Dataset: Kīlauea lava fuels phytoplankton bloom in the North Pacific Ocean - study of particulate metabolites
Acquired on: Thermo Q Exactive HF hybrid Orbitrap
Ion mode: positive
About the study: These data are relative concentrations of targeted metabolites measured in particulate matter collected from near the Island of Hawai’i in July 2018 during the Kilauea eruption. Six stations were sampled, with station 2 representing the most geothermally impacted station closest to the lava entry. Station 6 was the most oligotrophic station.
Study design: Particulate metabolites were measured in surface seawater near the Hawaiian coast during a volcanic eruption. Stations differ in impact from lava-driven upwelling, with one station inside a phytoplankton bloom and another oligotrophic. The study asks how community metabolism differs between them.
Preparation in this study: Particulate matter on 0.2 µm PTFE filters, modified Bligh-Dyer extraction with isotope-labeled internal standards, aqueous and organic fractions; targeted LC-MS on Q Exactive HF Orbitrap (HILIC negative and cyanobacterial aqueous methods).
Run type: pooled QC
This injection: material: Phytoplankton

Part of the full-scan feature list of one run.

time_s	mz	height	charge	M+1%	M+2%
42	448.757	2.7e6	-	-	-
42	460.783	2.6e6	-	-	-
42	370.801	2.6e6	-	-	-
42	510.710	2.5e6	-	-	-
42	310.845	2.4e6	-	-	-
42	148.935	2.2e6	-	-	-
42	518.742	2.1e6	-	-	-
42	566.672	2.1e6	-	-	-
42	368.804	2.0e6	-	-	-
42	320.874	1.9e6	-	-	-
42	458.786	1.9e6	-	-	-
42	576.700	1.7e6	-	-	-
42	232.897	1.6e6	-	-	-
42	438.789	1.6e6	-	-	-
42	380.830	1.6e6	-	-	-
42	336.834	1.6e6	-	-	-
42	506.716	1.5e6	-	-	-
42	516.745	1.5e6	-	-	-
42	578.697	1.4e6	-	-	-
42	496.747	1.4e6	-	-	-
42	322.871	1.4e6	-	-	-
42	340.782	1.3e6	-	-	-
42	520.739	1.3e6	-	-	-
42	462.780	1.2e6	-	-	-
42	634.659	1.2e6	-	-	-
42	436.792	1.2e6	-	-	-
42	194.928	1.0e6	-	-	-
42	167.967	1.0e6	-	-	-
42	554.706	9.9e5	-	-	-
42	636.656	9.8e5	-	-	-
42	564.675	9.8e5	-	-	-
43	140.068	5.2e7	1	6	-
43	156.042	2.3e7	1	5	7
43	226.951	5.6e6	-	-	-
43	158.964	4.2e6	-	-	-
43	154.084	3.3e6	-	-	-
43	262.916	3.1e6	-	-	-
43	184.094	2.4e6	-	-	-
43	137.063	2.0e6	-	-	-
43	247.165	2.0e6	-	-	-
43	157.029	1.9e6	-	-	-
43	344.866	1.8e6	-	-	-
43	204.957	1.5e6	-	-	-
43	378.833	1.5e6	-	-	-
43	278.893	1.3e6	-	-	-
43	410.856	1.2e6	-	-	-
43	468.815	1.1e6	-	-	-
43	284.910	1.1e6	-	-	-
43	330.903	9.6e5	-	-	-
43	528.771	9.4e5	-	-	-
43	352.897	9.4e5	-	-	-
43	104.107	4.5e7	1	5	-
43	135.047	7.7e7	1	5	5
43	98.058	1.2e7	-	-	-
43	121.068	2.7e6	-	-	-
43	165.063	1.8e6	-	-	-
43	269.125	1.5e6	-	-	-
44	193.155	1.7e6	-	-	-
44	116.071	1.6e6	-	-	-
44	151.144	3.2e7	1	6	-
44	236.149	1.0e6	-	-	-
44	112.051	9.8e5	-	-	-
44	132.102	2.6e7	1	7	-
44	143.081	1.8e7	1	6	-
44	179.074	1.4e7	1	7	4
44	162.112	6.3e6	1	7	-
44	164.067	3.9e6	-	-	-
44	125.038	3.5e6	-	-	-
44	165.058	2.9e6	-	-	-
44	176.128	2.4e6	-	-	-
44	526.617	1.1e6	-	-	-
44	254.987	1.1e6	1	25	62
44	117.055	9.8e5	-	-	-
44	528.614	9.6e5	-	-	-
45	118.086	7.2e7	1	6	-
45	125.986	4.6e6	-	-	-
45	126.137	2.9e6	-	-	-
45	338.796	9.9e5	-	-	-
45	282.835	9.8e5	-	-	-
45	152.036	3.7e6	-	-	-
45	192.062	1.5e6	-	-	-
45	147.047	1.3e6	-	-	-
45	179.005	2.0e6	-	-	-
45	280.838	1.6e6	-	-	-
45	134.081	1.0e6	-	-	-
46	146.117	2.7e7	1	7	-
46	245.113	3.0e6	1	9	-
46	353.056	2.7e6	1	10	-
46	206.139	1.4e6	-	-	-
46	397.019	1.2e6	-	-	-
46	289.139	9.7e5	-	-	-
46	246.097	2.2e6	-	-	-
46	375.038	2.1e6	-	-	-
46	268.079	1.2e6	-	-	-
46	123.040	2.3e7	1	13	-
46	144.102	1.4e7	1	8	-
46	94.046	6.1e6	-	-	-
46	141.051	5.7e6	-	-	-
46	100.025	3.8e6	-	-	-
46	143.997	2.6e6	-	-	-
46	90.526	1.3e6	-	-	-
46	95.044	1.3e6	-	-	-
46	160.037	1.3e6	-	-	-
47	155.081	8.0e6	1	7	-
47	151.061	2.2e6	-	-	-
47	152.071	2.1e6	-	-	-
47	244.958	1.1e6	-	-	-
47	158.118	1.4e6	-	-	-
47	138.055	6.7e7	1	8	-
47	141.066	2.0e6	-	-	-
48	201.123	2.7e6	1	8	-
48	157.097	2.3e6	1	7	-
48	161.063	9.7e5	-	-	-
49	164.921	8.5e6	-	-	-
49	222.879	2.3e6	-	-	-
49	329.134	1.8e6	1	15	-
49	169.072	1.1e6	-	-	-
50	95.050	1.4e6	-	-	-
50	170.118	2.6e6	1	8	-
51	212.139	4.1e6	1	10	-
51	168.096	1.7e6	1	7	-
51	124.041	2.0e6	-	-	-
51	150.078	1.6e6	1	6	-
51	142.939	2.3e6	-	-	-
52	246.097	2.9e6	1	11	-
52	112.051	1.5e6	-	-	-
52	153.074	1.5e7	1	6	-
52	171.084	1.3e7	1	6	-
52	160.133	4.8e6	1	7	-
52	154.077	1.2e6	-	-	-
52	172.088	1.0e6	-	-	-
53	193.089	1.3e7	1	8	4
53	166.086	7.3e6	1	9	-
53	204.123	5.6e6	1	9	-
53	133.099	3.9e6	1	6	-
53	131.070	2.9e6	1	6	-
53	95.050	2.0e6	-	-	-
53	303.155	1.2e6	1	16	-
53	307.083	1.1e6	2	23	-
53	158.118	1.9e6	-	-	-
53	132.102	7.7e6	1	7	3
53	124.040	4.7e6	1	6	-
53	182.067	3.3e6	-	-	-
53	271.129	2.5e6	1	12	-
53	189.076	1.4e6	-	-	-
53	130.050	1.0e6	-	-	-
54	329.134	8.1e6	1	14	-
54	139.050	2.5e6	-	-	-
54	245.099	9.6e5	2	30	-
54	136.062	2.0e7	1	5	-
54	189.005	1.9e6	-	-	-
54	186.055	9.4e5	1	11	15
54	167.023	1.8e6	-	-	-
54	204.066	1.2e6	1	10	15
54	227.082	1.1e6	1	9	13
54	202.033	1.0e6	-	-	-
54	288.192	1.0e6	1	12	-
55	152.057	6.0e7	1	6	-
55	173.078	1.5e7	1	6	-
55	174.039	8.6e6	1	5	-
55	169.036	2.7e6	-	-	-
55	151.097	1.9e6	-	-	-
55	153.054	1.1e6	-	-	-
56	285.145	1.2e7	1	14	1
56	123.055	2.6e6	1	6	-
58	180.102	8.0e6	1	10	-
58	136.076	1.6e6	1	8	-
58	180.052	1.6e6	1	7	-
58	165.055	1.2e6	1	9	-
59	182.081	5.3e6	1	9	-
59	357.166	4.8e6	1	17	2
61	186.112	1.9e6	1	8	-
61	121.040	2.8e6	1	6	2
61	260.113	1.8e6	1	12	-
61	139.050	1.7e6	1	7	37
62	273.089	6.2e6	1	11	-
62	268.104	1.3e7	1	10	1
62	136.062	2.4e6	1	5	-
63	124.041	1.4e6	-	-	-
64	217.105	1.2e7	1	8	1
64	195.123	2.4e6	1	8	-
64	137.046	1.0e7	1	5	-
64	168.052	2.6e6	1	4	-
65	157.084	6.0e6	1	6	-
65	257.186	1.2e6	1	12	-
65	124.041	1.2e6	-	-	-
66	172.956	9.4e5	-	-	-
66	164.057	2.2e6	1	6	-
67	128.131	1.4e6	1	8	-
67	174.136	2.5e6	1	9	-
67	95.050	2.0e6	-	-	-
68	166.086	6.5e6	1	9	-
68	120.081	5.2e6	1	8	-
69	124.041	1.1e6	-	-	-
69	95.050	2.1e6	-	-	-
70	285.145	5.9e6	1	13	-
70	252.109	1.0e6	1	11	-
73	157.084	4.5e6	1	6	-
73	135.102	1.4e6	1	7	-
73	95.050	2.2e6	-	-	-
77	95.050	2.1e6	-	-	-
77	194.118	1.9e6	1	11	-
79	261.131	3.5e6	1	10	-
79	239.149	2.6e6	1	10	-
79	100.076	1.5e6	1	6	-
85	239.175	1.5e6	1	13	-
86	95.050	2.3e6	-	-	-
87	118.065	2.0e6	-	-	-
89	158.961	1.8e6	-	-	-
97	113.964	2.5e6	-	-	-
97	114.092	1.9e6	1	6	-
98	300.202	2.1e6	1	13	2
98	283.175	1.4e6	1	12	-
98	305.157	1.3e6	1	14	-
98	95.050	2.0e6	-	-	-
107	120.024	9.4e5	-	-	-
109	130.159	1.1e6	1	8	-
111	182.985	1.2e6	-	-	-
111	171.993	1.0e6	1	4	-
115	120.024	9.7e5	-	-	-
116	191.089	1.0e6	1	6	-
116	208.116	1.0e6	1	8	-
117	188.071	2.0e6	1	11	-
117	205.097	1.8e6	1	12	-
118	144.982	1.1e6	-	-	-
124	149.023	1.1e6	1	7	-
126	98.512	1.1e6	-	-	-
126	344.228	2.6e6	1	14	2
128	120.024	9.4e5	-	-	-
134	120.024	9.9e5	-	-	-
135	120.024	9.7e5	-	-	-
141	120.024	9.5e5	-	-	-
142	148.106	6.3e7	1	1	-
142	165.132	1.1e7	1	4	1
142	149.109	6.7e6	1	1	-
142	166.136	1.1e6	1	6	-
143	147.100	4.9e6	-	-	-
144	120.024	1.0e6	-	-	-
150	120.024	9.4e5	-	-	-
153	120.024	9.7e5	-	-	-
155	120.024	1.0e6	-	-	-
156	178.134	3.3e6	1	11	-
160	120.024	1.0e6	-	-	-
162	120.024	1.0e6	1	3	-
168	388.254	1.6e6	1	18	2
172	95.050	3.2e6	1	7	-
172	118.065	3.0e6	-	-	-
172	214.089	4.3e7	1	11	5
172	141.000	1.5e6	1	6	4
172	120.024	1.0e6	-	-	-
173	158.027	2.2e6	1	6	-
179	163.133	1.0e6	-	-	-
182	120.024	1.0e6	-	-	-
188	120.024	9.9e5	-	-	-
191	120.024	9.9e5	-	-	-
192	120.024	1.0e6	-	-	-
217	199.988	1.1e6	-	-	-
218	432.280	1.5e6	1	21	3
221	199.988	1.2e6	-	-	-
227	199.988	1.1e6	-	-	-
229	199.988	1.1e6	-	-	-
232	199.988	1.2e6	-	-	-
236	170.117	1.2e6	1	10	-
239	95.050	1.2e6	-	-	-
245	95.050	1.2e6	-	-	-
247	199.988	1.2e6	-	-	-
247	95.050	1.1e6	-	-	-
248	476.307	1.3e6	1	21	4
253	199.988	1.2e6	-	-	-
253	95.050	1.0e6	-	-	-
255	383.153	3.6e6	1	13	3
258	199.988	1.3e6	-	-	-
258	123.965	9.9e5	-	-	-
259	103.956	1.5e6	1	2	40
259	144.982	6.0e7	1	4	45
259	121.966	2.2e6	-	-	-
262	199.988	1.3e6	-	-	-
265	95.050	1.2e6	-	-	-
267	567.374	1.3e6	1	33	6
274	95.050	9.6e5	-	-	-
277	199.988	1.3e6	-	-	-
282	199.988	1.2e6	-	-	-
290	118.065	4.0e6	-	-	-
290	199.988	1.3e6	-	-	-
291	95.050	1.2e6	-	-	-
292	199.988	1.3e6	-	-	-
293	95.050	1.1e6	-	-	-
294	143.040	2.0e6	-	-	-
297	182.108	1.4e6	1	4	-
298	181.102	8.3e6	1	11	1
298	134.090	2.0e6	1	9	6
298	135.097	1.4e6	1	15	-
298	133.084	1.2e6	-	-	-
298	171.568	1.1e6	2	13	-
298	180.096	1.0e6	-	-	-
298	151.055	9.3e5	2	18	-
306	199.988	1.2e6	-	-	-
372	199.988	1.1e6	-	-	-
379	199.988	1.1e6	-	-	-
383	199.988	1.1e6	-	-	-
390	200.147	1.3e6	-	-	-
408	97.992	3.9e6	-	-	-
427	199.988	9.7e5	-	-	-
429	167.013	8.6e6	-	-	-
450	246.243	2.4e6	-	-	-
450	164.067	1.5e6	-	-	-
459	94.046	2.0e6	-	-	-
466	188.062	2.2e6	2	15	-
476	255.159	1.4e6	1	15	-
478	226.180	3.5e6	1	13	-
478	244.191	2.6e6	1	13	-
489	145.035	2.6e6	-	-	-
495	110.020	7.6e6	-	-	-
495	154.990	5.0e6	-	-	-
495	111.021	1.0e6	-	-	-
499	182.136	1.2e6	-	-	-
507	102.536	2.1e6	-	-	-
509	123.041	1.2e6	-	-	-
512	123.040	1.2e6	-	-	-
517	311.185	1.7e6	1	18	-
523	102.034	2.3e7	-	-	-
525	194.118	1.3e6	-	-	-
528	123.041	1.2e6	-	-	-
530	123.041	1.1e6	-	-	-
533	274.274	1.2e6	1	18	-
539	314.185	1.6e6	1	22	4
543	139.018	1.1e7	-	-	-
543	123.040	1.0e6	-	-	-
544	274.274	6.4e7	1	18	1
544	208.039	3.2e6	-	-	-
544	180.044	2.7e6	1	7	-
544	111.039	5.0e6	1	1	3
545	123.041	1.0e6	-	-	-
546	230.248	2.4e6	1	14	1
548	123.040	1.0e6	-	-	-
555	290.269	1.2e6	1	19	-
562	272.258	9.3e5	1	17	-
563	123.040	1.0e6	1	13	-
567	123.041	1.0e6	-	-	-
573	123.041	9.9e5	-	-	-
576	415.211	9.4e5	1	26	4
581	173.030	1.4e6	-	-	-
590	123.041	9.5e5	-	-	-
600	123.041	9.5e5	-	-	-
605	149.023	9.6e5	1	8	-
609	302.305	2.8e6	1	19	2
615	277.180	1.4e6	1	15	-
658	313.143	2.5e6	1	20	2
658	149.023	1.6e6	1	7	-
703	270.279	1.4e6	1	16	-
715	425.288	1.3e6	1	23	3
739	111.021	9.3e5	-	-	-
740	123.049	1.7e6	-	-	-
741	199.988	1.3e6	1	5	-
742	122.547	1.5e7	-	-	-
750	198.011	2.2e6	-	-	-
866	537.536	1.7e6	1	40	7
887	565.567	1.3e6	1	41	8
891	214.090	2.8e7	1	11	4
891	118.065	7.2e6	1	9	-
891	171.149	1.3e6	1	8	-
891	158.027	1.1e6	1	6	4
894	663.454	1.5e6	1	43	10
